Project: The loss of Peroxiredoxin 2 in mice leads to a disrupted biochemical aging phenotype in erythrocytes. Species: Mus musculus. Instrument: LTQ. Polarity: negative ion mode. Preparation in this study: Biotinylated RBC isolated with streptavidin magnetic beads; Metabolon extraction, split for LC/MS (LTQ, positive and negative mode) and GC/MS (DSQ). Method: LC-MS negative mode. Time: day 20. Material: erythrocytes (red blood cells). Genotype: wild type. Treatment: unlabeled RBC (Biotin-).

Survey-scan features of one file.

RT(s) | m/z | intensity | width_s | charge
329 | 141.1 | 1.0e4 | 4 | -
329 | 421.2 | 8.7e3 | 2 | -
329 | 196.1 | 8.6e3 | 6 | -
329 | 493.4 | 8.5e3 | 4 | -
329 | 390.1 | 8.4e3 | 8 | -
329 | 918.4 | 8.2e3 | 2 | 1
329 | 591.5 | 7.2e3 | 4 | -
329 | 588.6 | 6.8e3 | 4 | -
329 | 502.0 | 5.4e3 | 2 | -
329 | 734.0 | 4.4e3 | 7 | -
329 | 710.2 | 4.0e3 | 3 | -
329 | 126.2 | 8.4e3 | 4 | -
329 | 806.7 | 8.3e3 | 3 | -
329 | 505.7 | 7.5e3 | 2 | -
329 | 586.4 | 7.4e3 | 4 | -
329 | 587.5 | 6.3e3 | 3 | -
329 | 670.5 | 5.6e3 | 3 | -
329 | 192.2 | 5.1e3 | 4 | -
329 | 667.7 | 4.3e3 | 3 | -
329 | 651.6 | 3.6e3 | 2 | -
330 | 153.2 | 1.1e4 | 14 | -
330 | 469.1 | 9.0e3 | 3 | -
330 | 773.8 | 7.5e3 | 3 | -
330 | 599.5 | 7.2e3 | 4 | -
330 | 776.5 | 7.1e3 | 2 | -
330 | 672.6 | 6.4e3 | 2 | -
330 | 442.4 | 6.4e3 | 4 | -
330 | 704.9 | 4.3e3 | 5 | -
330 | 224.2 | 4.0e3 | 10 | -
330 | 598.3 | 3.6e3 | 2 | -
330 | 920.6 | 2.9e3 | 3 | -
330 | 137.1 | 1.5e4 | 41 | -
330 | 231.2 | 1.0e4 | 4 | -
330 | 174.4 | 9.4e3 | 5 | -
330 | 428.6 | 9.1e3 | 1 | -
330 | 363.3 | 8.7e3 | 3 | -
330 | 393.4 | 8.1e3 | 7 | -
330 | 310.5 | 6.9e3 | 9 | -
330 | 479.3 | 6.6e3 | 2 | -
330 | 639.0 | 6.0e3 | 3 | -
